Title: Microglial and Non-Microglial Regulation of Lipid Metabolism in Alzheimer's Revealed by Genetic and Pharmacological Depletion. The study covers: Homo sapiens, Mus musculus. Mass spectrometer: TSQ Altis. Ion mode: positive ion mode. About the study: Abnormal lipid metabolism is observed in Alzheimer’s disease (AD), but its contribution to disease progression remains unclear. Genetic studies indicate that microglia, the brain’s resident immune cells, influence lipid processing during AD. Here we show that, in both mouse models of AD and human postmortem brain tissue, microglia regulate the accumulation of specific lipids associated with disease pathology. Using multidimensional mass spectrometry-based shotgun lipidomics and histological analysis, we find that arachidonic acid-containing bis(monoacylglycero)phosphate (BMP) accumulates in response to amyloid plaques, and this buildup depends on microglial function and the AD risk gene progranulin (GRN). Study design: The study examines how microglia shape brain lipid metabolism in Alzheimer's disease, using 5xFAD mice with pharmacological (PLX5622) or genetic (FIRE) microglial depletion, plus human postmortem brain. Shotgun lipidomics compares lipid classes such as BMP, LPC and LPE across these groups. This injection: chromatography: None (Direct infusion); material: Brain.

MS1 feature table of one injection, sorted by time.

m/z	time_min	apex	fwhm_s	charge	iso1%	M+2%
886.1	6.70	2.7e5	5	-	-	-
822.1	6.70	2.4e5	10	-	-	-
655.9	6.70	2.3e5	3	-	-	-
934.1	6.70	1.9e5	5	-	-	-
699.1	6.70	1.4e5	5	-	-	-
724.0	6.71	3.7e5	7	-	-	-
672.8	6.71	2.0e5	14	-	-	-
746.1	6.73	3.2e5	5	-	-	-
603.7	6.73	2.4e5	11	-	-	-
904.1	6.74	3.2e5	18	-	-	-
960.8	6.74	2.7e5	6	-	-	-
749.8	6.74	2.6e5	18	-	-	-
845.0	6.75	3.4e5	14	-	-	-
880.8	6.75	2.8e5	10	-	-	-
888.1	6.75	1.6e5	7	-	-	-
886.9	6.75	1.5e5	4	-	-	-
744.2	6.77	2.6e5	6	-	-	-
943.1	6.77	2.0e5	6	-	-	-
867.2	6.78	3.0e5	6	-	-	-
646.1	6.78	2.7e5	6	-	-	-
900.6	6.78	2.7e5	10	-	-	-
631.0	6.78	2.7e5	6	-	-	-
716.6	6.78	2.7e5	47	-	-	-
629.8	6.78	2.0e5	10	-	-	-
713.2	6.78	2.0e5	3	-	-	-
687.9	6.79	2.8e5	20	-	-	-
710.0	6.79	2.6e5	10	-	-	-
664.1	6.79	2.2e5	20	-	-	-
881.7	6.79	2.2e5	5	-	-	-
898.0	6.79	1.9e5	16	-	-	-
985.8	6.79	1.6e5	6	-	-	-
688.7	6.81	3.2e5	47	-	-	-
624.7	6.81	2.8e5	10	-	-	-
615.8	6.81	2.7e5	18	-	-	-
663.1	6.81	2.5e5	15	-	-	-
667.0	6.81	1.9e5	6	-	-	-
654.6	6.82	3.0e5	18	-	-	-
939.8	6.82	2.3e5	9	-	-	-
982.0	6.82	2.1e5	9	-	-	-
907.6	6.85	2.6e5	22	-	-	-
643.5	6.85	2.4e5	21	-	-	-
954.2	6.85	2.2e5	5	-	-	-
704.0	6.85	1.8e5	9	-	-	-
720.0	6.85	1.5e5	9	-	-	-
744.8	6.86	2.4e5	8	-	-	-
902.9	6.87	3.3e5	7	-	-	-
858.1	6.87	2.5e5	6	-	-	-
751.9	6.87	2.4e5	9	-	-	-
698.8	6.87	2.3e5	8	-	-	-
963.2	6.87	1.6e5	6	-	-	-
671.0	6.87	1.5e5	7	-	-	-
990.6	6.89	3.4e5	17	-	-	-
941.1	6.89	3.2e5	4	-	-	-
989.6	6.89	2.8e5	44	-	-	-
890.2	6.89	2.6e5	7	-	-	-
715.9	6.89	2.0e5	11	-	-	-
611.4	6.89	2.0e5	10	-	-	-
885.2	6.89	1.9e5	10	-	-	-
997.1	6.89	1.7e5	8	-	-	-
759.3	6.90	3.7e5	10	-	-	-
836.0	6.90	3.0e5	6	-	-	-
620.9	6.90	2.5e5	12	-	-	-
727.8	6.91	2.5e5	10	-	-	-
700.0	6.93	2.6e5	7	-	-	-
915.7	6.93	2.5e5	6	-	-	-
684.7	6.94	3.3e5	12	-	-	-
975.3	6.95	3.4e5	3	-	-	-
